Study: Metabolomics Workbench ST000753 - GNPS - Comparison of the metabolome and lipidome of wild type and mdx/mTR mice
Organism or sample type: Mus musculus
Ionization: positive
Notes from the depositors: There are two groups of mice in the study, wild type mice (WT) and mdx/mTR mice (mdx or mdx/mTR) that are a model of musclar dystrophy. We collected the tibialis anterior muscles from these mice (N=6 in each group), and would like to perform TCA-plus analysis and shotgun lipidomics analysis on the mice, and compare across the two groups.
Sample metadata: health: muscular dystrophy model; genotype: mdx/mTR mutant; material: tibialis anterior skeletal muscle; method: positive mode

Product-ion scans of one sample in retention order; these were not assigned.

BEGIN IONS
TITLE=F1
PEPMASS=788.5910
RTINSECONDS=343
184.073 14
647.503 100
730.538 97
780.559 1
END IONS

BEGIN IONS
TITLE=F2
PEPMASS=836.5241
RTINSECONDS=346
341.305 2
385.274 2
398.268 2
649.456 1
651.535 100
695.505 22
END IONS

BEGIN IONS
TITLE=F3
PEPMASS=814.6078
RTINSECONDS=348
184.072 17
385.276 2
386.273 2
387.281 2
609.490 1
629.556 1
631.470 14
671.504 6
672.508 11
673.511 94
755.464 14
756.554 100
780.553 5
781.553 4
END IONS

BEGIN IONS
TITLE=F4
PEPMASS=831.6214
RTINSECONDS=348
86.097 4
125.000 10
184.072 100
184.961 5
185.075 38
520.338 4
521.343 5
648.506 3
828.919 23
END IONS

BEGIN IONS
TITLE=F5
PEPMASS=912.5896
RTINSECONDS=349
184.074 1
341.298 2
417.346 1
651.539 11
652.537 71
726.557 1
727.566 100
854.572 10
854.620 1
909.616 2
END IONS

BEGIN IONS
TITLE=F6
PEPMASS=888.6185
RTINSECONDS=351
184.074 8
341.305 5
342.309 4
627.536 16
628.539 95
703.567 3
830.571 100
END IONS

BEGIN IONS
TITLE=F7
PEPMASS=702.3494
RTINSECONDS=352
184.073 100
185.072 6
185.082 9
355.064 4
446.302 7
561.463 3
561.493 3
684.542 6
END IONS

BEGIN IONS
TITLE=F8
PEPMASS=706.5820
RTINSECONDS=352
125.000 2
184.073 100
185.076 28
186.077 23
187.080 3
688.569 3
704.331 2
END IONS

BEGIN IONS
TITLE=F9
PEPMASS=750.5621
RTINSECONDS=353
184.073 6
577.521 2
578.522 20
609.488 100
END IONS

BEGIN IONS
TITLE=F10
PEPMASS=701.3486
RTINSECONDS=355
124.998 3
184.075 100
339.276 3
560.473 11
560.521 6
666.557 5
683.556 18
701.349 2
END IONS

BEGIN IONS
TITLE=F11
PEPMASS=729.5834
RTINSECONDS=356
146.983 1
184.073 27
524.485 1
546.459 2
670.453 3
711.568 1
727.288 1
729.589 100
END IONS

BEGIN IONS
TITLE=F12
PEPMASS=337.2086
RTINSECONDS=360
59.064 100
END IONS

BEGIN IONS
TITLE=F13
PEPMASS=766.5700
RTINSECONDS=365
184.072 11
339.276 1
340.298 1
341.295 1
577.523 1
623.508 2
624.506 3
625.513 24
766.567 100
END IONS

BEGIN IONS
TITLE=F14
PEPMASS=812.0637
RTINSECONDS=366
184.073 74
185.076 32
186.079 52
187.078 16
188.079 5
341.300 11
627.532 100
671.494 8
807.567 7
808.976 4
END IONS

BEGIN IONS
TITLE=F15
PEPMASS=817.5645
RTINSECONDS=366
184.073 21
185.075 2
550.330 2
623.507 2
645.487 13
674.524 3
675.521 2
676.529 11
769.478 14
806.565 100
807.570 7
808.578 14
809.578 11
810.585 5
END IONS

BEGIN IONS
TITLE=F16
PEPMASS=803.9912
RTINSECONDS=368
124.995 2
184.075 66
185.080 9
649.532 10
662.525 7
782.515 3
782.577 100
783.580 95
784.555 5
784.586 32
END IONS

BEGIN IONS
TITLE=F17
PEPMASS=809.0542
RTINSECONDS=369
86.098 2
125.001 5
184.074 100
185.077 30
186.078 13
805.999 3
END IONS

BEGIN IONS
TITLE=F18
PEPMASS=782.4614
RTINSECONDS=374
86.098 5
125.000 10
184.073 100
184.857 8
184.963 6
185.067 6
185.168 6
478.330 3
496.341 9
526.331 4
780.074 25
END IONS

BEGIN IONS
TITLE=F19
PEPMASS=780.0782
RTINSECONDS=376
184.073 56
185.077 7
575.507 2
597.478 10
597.512 2
624.512 5
624.534 2
638.510 2
638.534 3
721.469 9
721.509 3
758.571 61
759.570 100
760.575 49
END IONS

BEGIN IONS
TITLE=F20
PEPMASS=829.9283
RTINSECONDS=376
184.075 90
630.541 12
646.495 45
647.480 12
647.524 32
688.529 33
759.562 19
770.471 20
808.572 100
808.600 19
809.584 53
809.612 68
810.593 33
810.643 10
END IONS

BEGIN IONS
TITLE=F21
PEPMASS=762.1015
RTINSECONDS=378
125.000 4
184.073 100
185.076 37
186.078 30
187.081 4
END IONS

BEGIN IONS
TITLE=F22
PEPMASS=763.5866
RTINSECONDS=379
184.073 7
185.077 3
186.078 4
187.080 1
622.489 1
623.504 23
763.585 100
END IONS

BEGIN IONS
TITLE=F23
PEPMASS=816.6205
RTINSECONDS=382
184.073 14
389.305 2
631.561 5
675.534 47
758.570 100
806.565 2
807.576 2
808.585 6
809.589 2
END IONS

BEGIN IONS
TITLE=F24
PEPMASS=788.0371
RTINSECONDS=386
125.000 5
184.073 100
185.076 34
186.078 25
187.080 4
603.534 8
647.502 16
745.485 4
785.082 4
END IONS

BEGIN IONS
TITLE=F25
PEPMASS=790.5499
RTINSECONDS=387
86.098 1
125.000 3
184.073 37
265.253 1
339.290 3
354.280 2
385.274 2
480.344 4
550.330 8
605.552 15
647.449 1
649.518 100
788.052 6
END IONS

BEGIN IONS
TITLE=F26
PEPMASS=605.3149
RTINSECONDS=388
117.011 4
347.178 2
403.229 1
575.305 30
605.314 100
END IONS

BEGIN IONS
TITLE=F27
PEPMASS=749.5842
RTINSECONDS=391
266.285 4
267.288 4
279.269 5
280.272 4
364.262 57
365.266 41
385.275 82
386.278 100
508.283 6
509.287 10
607.509 4
608.512 54
731.523 9
747.143 3
END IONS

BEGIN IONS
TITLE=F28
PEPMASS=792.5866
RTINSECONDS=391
125.000 1
184.073 25
185.076 1
265.254 1
339.290 1
356.295 1
387.290 1
649.456 1
650.521 1
651.534 78
734.572 1
790.057 3
792.582 100
END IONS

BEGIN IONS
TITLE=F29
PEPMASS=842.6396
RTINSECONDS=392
184.072 10
657.572 6
701.548 66
783.488 2
784.584 100
END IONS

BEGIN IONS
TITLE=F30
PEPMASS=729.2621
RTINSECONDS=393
184.075 100
END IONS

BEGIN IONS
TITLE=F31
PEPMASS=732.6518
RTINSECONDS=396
86.097 2
125.000 6
166.063 1
184.073 100
185.076 39
655.525 1
714.599 13
730.268 6
END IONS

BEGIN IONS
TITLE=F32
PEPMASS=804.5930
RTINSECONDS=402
184.073 12
619.568 1
663.535 27
804.584 100
END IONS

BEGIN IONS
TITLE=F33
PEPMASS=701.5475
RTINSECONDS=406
279.268 4
313.273 22
314.278 20
337.274 91
338.278 100
364.261 46
365.264 40
388.262 12
389.265 12
460.286 5
461.288 8
559.515 5
560.513 61
683.522 8
END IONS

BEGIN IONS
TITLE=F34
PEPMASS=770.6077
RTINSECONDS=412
184.073 18
627.537 1
628.533 1
629.542 13
770.603 100
END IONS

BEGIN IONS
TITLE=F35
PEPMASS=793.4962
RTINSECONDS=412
341.306 4
342.310 3
355.283 3
385.275 2
386.278 2
650.458 4
651.534 42
652.537 100
653.607 5
654.010 5
654.216 8
654.410 3
654.598 5
791.025 3
END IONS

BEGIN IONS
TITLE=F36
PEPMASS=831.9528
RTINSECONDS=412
124.995 4
184.074 100
649.505 51
649.535 20
773.499 22
773.525 74
810.595 75
810.611 33
811.578 34
811.652 6
812.607 11
END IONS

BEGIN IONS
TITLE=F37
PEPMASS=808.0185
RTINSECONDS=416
184.073 100
185.076 11
603.537 4
625.518 15
651.519 3
652.539 28
653.546 5
666.556 5
749.510 12
749.573 3
786.599 26
787.607 35
788.609 20
805.990 3
END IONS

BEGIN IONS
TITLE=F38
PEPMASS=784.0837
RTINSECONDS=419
124.999 2
184.072 100
185.076 9
600.499 2
628.542 6
629.527 2
642.548 7
724.501 2
END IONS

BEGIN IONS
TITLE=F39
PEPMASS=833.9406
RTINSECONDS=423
125.000 1
184.073 61
185.073 3
650.522 6
651.514 1
678.548 2
746.570 2
774.514 6
774.562 2
774.604 5
774.640 2
775.601 100
END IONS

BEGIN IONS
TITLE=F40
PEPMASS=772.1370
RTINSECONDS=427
184.072 29
264.270 10
264.283 4
562.560 9
574.558 34
576.583 4
592.568 35
603.533 20
610.570 4
629.532 4
629.555 6
630.556 65
631.552 100
754.622 87
END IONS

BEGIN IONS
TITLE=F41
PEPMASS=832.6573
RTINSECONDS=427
184.073 29
649.516 10
691.566 6
773.514 11
774.602 100
END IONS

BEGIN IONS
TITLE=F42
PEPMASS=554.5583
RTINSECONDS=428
252.269 2
253.273 3
254.274 1
264.268 21
265.272 34
266.275 17
282.278 3
283.281 5
284.284 3
506.520 3
518.520 11
534.523 4
535.527 1
536.531 100
END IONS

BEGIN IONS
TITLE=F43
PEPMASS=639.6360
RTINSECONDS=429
88.113 33
264.268 8
510.171 5
516.534 2
534.498 1
534.525 16
534.539 2
552.523 7
552.544 2
566.246 1
622.301 16
622.325 10
622.358 2
639.639 100
END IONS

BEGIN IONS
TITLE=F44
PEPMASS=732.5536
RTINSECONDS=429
184.073 17
185.075 1
591.535 77
732.559 100
END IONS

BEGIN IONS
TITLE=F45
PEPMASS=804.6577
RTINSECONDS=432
184.073 16
385.272 2
386.278 3
387.282 2
418.309 2
419.313 2
420.308 1
635.544 2
663.569 3
746.606 100
END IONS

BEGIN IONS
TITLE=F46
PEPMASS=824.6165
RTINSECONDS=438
184.073 14
185.076 1
264.270 1
614.588 1
626.586 3
644.596 4
683.591 1
766.608 1
806.652 11
824.624 100
END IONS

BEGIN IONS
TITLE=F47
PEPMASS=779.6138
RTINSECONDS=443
294.315 3
295.319 2
307.299 4
308.302 3
387.289 85
388.293 100
392.292 47
393.296 38
510.298 5
511.302 8
637.555 4
638.559 63
761.566 6
777.091 3
END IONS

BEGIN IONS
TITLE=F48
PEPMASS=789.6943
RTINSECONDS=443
86.098 3
125.000 8
184.073 100
185.076 41
524.373 3
525.373 5
606.552 3
787.102 21
END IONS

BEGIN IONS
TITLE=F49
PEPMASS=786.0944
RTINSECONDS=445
86.098 1
124.998 2
184.072 100
185.073 2
588.571 1
644.576 1
726.508 2
767.643 3
768.631 3
784.095 2
END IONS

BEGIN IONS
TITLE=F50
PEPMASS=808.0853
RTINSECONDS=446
124.998 3
184.072 100
185.076 10
264.269 5
504.343 4
506.359 4
628.602 9
666.593 5
667.568 39
749.521 3
790.655 22
808.090 60
END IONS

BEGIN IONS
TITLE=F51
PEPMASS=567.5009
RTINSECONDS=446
252.268 4
253.271 4
264.269 38
265.272 37
282.279 6
283.283 6
313.278 1
519.534 4
531.532 14
548.538 2
549.545 100
END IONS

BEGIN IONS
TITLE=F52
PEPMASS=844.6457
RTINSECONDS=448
184.073 10
197.080 11
659.597 30
661.555 2
703.560 6
741.471 5
784.517 23
785.541 11
785.579 5
786.596 100
788.606 3
801.538 4
809.602 4
827.619 14
END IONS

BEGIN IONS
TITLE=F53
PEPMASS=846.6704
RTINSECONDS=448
184.073 10
395.352 1
661.611 5
705.581 100
788.617 100
END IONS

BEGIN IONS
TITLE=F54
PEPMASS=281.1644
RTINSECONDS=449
121.028 4
122.028 4
123.031 3
149.023 60
149.043 1
150.027 81
150.048 1
151.028 100
205.088 8
206.087 11
207.088 17
281.164 32
END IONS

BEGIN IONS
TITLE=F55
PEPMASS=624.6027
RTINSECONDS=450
59.064 6
327.244 3
327.255 7
353.267 14
379.286 24
381.306 5
407.317 6
495.256 3
519.451 8
547.474 4
551.313 5
575.517 3
607.396 9
624.606 100
END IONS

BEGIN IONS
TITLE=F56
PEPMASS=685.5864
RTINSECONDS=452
293.226 8
294.229 7
311.238 12
312.240 11
339.289 100
340.293 99
385.276 16
386.275 24
650.522 41
668.530 58
END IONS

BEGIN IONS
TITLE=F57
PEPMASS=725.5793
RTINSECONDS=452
496.267 5
497.274 6
552.331 7
553.336 9
608.396 8
609.395 21
663.453 2
664.457 18
665.461 100
666.479 2
END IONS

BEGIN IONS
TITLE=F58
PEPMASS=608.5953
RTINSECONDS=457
327.067 4
327.088 4
383.144 5
384.144 13
439.206 11
440.215 27
495.256 32
495.279 5
496.272 100
552.334 66
573.507 4
590.581 7
590.604 8
591.571 7
END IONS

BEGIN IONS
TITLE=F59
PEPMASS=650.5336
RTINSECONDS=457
264.265 3
266.278 3
353.273 14
379.283 18
381.321 3
407.306 3
407.329 4
545.455 10
573.484 10
615.521 5
632.637 10
633.500 8
633.548 3
650.542 100
END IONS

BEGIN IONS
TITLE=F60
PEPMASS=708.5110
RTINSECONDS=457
184.076 1
439.200 1
495.268 6
551.330 10
605.455 1
607.390 15
648.523 1
663.452 37
667.247 1
673.623 1
708.511 100
END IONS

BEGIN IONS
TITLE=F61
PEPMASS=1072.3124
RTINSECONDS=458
281.050 4
341.025 2
355.072 13
371.105 12
429.096 7
445.122 12
503.106 5
664.450 4
664.474 3
665.463 5
681.467 2
1037.252 7
1037.283 4
1072.307 100
END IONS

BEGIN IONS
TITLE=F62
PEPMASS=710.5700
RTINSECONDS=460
293.229 3
311.236 3
365.305 21
385.270 6
411.312 3
437.325 1
642.507 3
665.455 5
665.482 2
669.481 2
675.544 9
693.552 14
708.246 2
710.572 100
END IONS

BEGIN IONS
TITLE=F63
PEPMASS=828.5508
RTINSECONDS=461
184.072 3
265.270 1
623.507 1
629.614 1
630.610 3
645.487 11
647.609 1
648.625 9
666.640 18
768.525 10
769.481 14
785.537 1
810.671 16
828.558 100
END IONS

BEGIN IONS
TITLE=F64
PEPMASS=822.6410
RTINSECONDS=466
184.073 6
626.583 1
639.582 1
652.609 2
681.583 14
750.576 3
763.593 2
764.607 4
776.583 2
804.658 1
809.653 15
813.670 1
813.709 1
822.639 100
END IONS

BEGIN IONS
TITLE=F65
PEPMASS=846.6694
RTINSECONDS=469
184.073 13
661.612 4
705.586 2
787.569 3
787.667 4
788.636 100
END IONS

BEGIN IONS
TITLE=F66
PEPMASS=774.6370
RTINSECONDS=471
184.073 14
633.582 42
772.157 1
774.629 100
END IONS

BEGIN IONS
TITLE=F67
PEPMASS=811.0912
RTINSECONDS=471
184.073 5
252.267 2
264.269 31
282.280 3
600.609 2
612.609 14
614.630 2
627.589 5
630.618 44
631.620 6
648.630 6
751.577 7
792.671 100
793.672 17
END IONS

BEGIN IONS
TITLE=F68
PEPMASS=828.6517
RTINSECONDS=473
184.073 10
197.080 5
623.504 2
631.621 1
645.486 17
648.626 10
666.639 18
769.473 27
785.546 2
793.614 10
793.667 3
810.667 5
811.687 4
828.642 100
END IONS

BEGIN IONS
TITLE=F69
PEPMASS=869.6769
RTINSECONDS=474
59.063 3
184.073 9
185.078 2
301.142 54
591.496 100
631.620 7
684.588 2
750.593 2
782.584 6
793.678 15
809.648 23
811.603 23
811.660 3
811.693 4
END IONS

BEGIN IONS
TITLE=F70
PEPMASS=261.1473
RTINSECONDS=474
98.976 100
99.976 71
140.001 28
141.010 14
END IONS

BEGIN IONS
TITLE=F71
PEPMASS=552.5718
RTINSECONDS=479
163.150 1
264.267 4
268.299 20
284.296 7
286.308 4
503.488 1
516.500 1
534.516 4
534.558 24
535.485 1
535.505 1
535.549 4
552.567 100
END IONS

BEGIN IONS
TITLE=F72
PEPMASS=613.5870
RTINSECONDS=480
311.258 1
312.261 1
313.273 17
314.277 18
339.289 13
340.292 19
341.305 1
342.310 1
577.520 2
578.522 100
596.529 7
END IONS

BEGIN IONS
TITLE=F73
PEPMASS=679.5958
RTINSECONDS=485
59.063 19
263.237 6
379.287 16
380.286 19
381.301 42
382.304 60
407.315 48
408.320 70
573.490 11
574.492 100
602.523 17
662.539 13
668.592 4
677.416 3
END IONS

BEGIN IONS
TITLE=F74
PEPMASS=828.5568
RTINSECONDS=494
184.073 2
197.080 2
252.268 2
264.268 10
618.615 6
630.619 29
632.635 3
645.478 5
648.630 36
666.637 4
769.474 5
793.616 2
810.681 100
828.550 16
END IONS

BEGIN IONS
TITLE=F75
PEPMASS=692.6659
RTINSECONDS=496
59.062 7
301.144 18
302.140 5
368.325 4
395.315 39
413.266 34
414.270 48
421.332 45
573.486 48
577.521 9
657.574 5
675.574 12
675.605 5
692.661 100
END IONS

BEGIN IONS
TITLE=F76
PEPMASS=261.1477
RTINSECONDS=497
74.098 17
98.974 100
99.980 19
140.002 69
141.006 35
159.035 37
160.038 74
END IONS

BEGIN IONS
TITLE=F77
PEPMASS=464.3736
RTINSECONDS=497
74.098 54
149.020 1
413.800 8
417.335 2
447.122 6
447.360 10
464.378 100
END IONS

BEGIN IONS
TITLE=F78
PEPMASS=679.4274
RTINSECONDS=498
59.064 3
133.083 3
291.228 5
292.247 5
455.183 15
511.240 100
567.308 38
623.367 41
644.558 8
644.582 5
661.656 3
662.450 9
662.501 2
663.435 5
END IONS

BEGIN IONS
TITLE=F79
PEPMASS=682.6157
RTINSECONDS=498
496.271 6
497.260 2
497.281 4
552.333 6
553.335 14
608.396 3
609.398 20
615.615 1
647.621 3
664.462 3
665.462 100
682.614 62
END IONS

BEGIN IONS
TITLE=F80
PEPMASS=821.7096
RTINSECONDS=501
184.072 1
521.395 1
522.389 1
523.396 1
524.400 1
614.631 1
632.630 1
638.644 4
762.629 18
763.600 3
772.617 1
786.675 1
819.119 1
821.708 100
END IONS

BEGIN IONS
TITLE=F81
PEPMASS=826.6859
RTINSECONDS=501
184.072 35
197.081 13
632.618 6
643.464 6
646.622 7
654.614 15
685.614 22
766.606 6
767.466 10
767.513 6
767.623 8
778.614 26
809.612 40
815.699 100
END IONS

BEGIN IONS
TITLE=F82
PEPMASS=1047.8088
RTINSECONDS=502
282.279 33
310.312 9
323.268 3
385.272 2
385.343 3
623.516 21
651.532 100
656.593 13
657.592 11
989.722 3
1030.784 81
1030.832 11
1030.884 2
1047.818 55
END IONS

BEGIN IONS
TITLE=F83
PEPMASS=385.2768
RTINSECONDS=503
59.061 8
81.069 10
105.072 4
159.121 7
303.167 15
385.274 100
END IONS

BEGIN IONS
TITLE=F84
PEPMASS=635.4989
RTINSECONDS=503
59.064 2
133.090 1
262.252 8
263.260 6
599.565 1
599.593 3
599.617 2
603.553 2
617.400 2
617.603 30
617.663 3
618.424 3
618.578 2
635.501 100
END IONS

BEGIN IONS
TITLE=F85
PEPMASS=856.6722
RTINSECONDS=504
184.072 8
670.614 3
673.517 11
676.645 2
694.668 8
761.502 2
773.557 2
791.543 4
791.589 1
797.507 11
797.584 1
815.716 1
839.647 2
856.676 100
END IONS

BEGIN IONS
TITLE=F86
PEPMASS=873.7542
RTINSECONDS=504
184.073 11
688.613 2
694.674 1
786.608 4
797.678 1
815.696 100
870.917 1
END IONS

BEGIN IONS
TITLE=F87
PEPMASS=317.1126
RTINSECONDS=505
59.063 6
95.094 5
109.105 5
256.964 39
282.249 6
298.900 2
299.232 2
300.150 2
300.208 8
317.114 100
END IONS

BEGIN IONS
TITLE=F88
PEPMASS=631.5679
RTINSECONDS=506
252.269 10
253.271 6
264.269 100
265.272 75
282.279 16
283.284 13
601.608 12
613.611 52
629.604 4
END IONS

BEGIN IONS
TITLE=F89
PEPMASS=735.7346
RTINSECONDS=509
88.113 22
184.073 22
185.075 4
264.269 3
282.278 1
612.609 1
630.617 16
648.630 8
735.734 100
END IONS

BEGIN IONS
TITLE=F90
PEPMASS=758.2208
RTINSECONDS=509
147.065 2
184.073 7
207.032 1
221.085 3
266.998 1
281.051 17
295.104 1
326.968 1
341.017 8
355.071 6
415.036 6
429.088 10
503.109 15
758.222 100
END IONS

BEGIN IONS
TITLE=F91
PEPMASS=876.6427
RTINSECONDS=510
184.072 20
549.490 4
577.507 4
603.467 8
631.491 3
691.656 12
735.627 100
788.619 4
789.628 27
817.635 3
818.666 89
841.643 3
846.661 3
859.697 6
END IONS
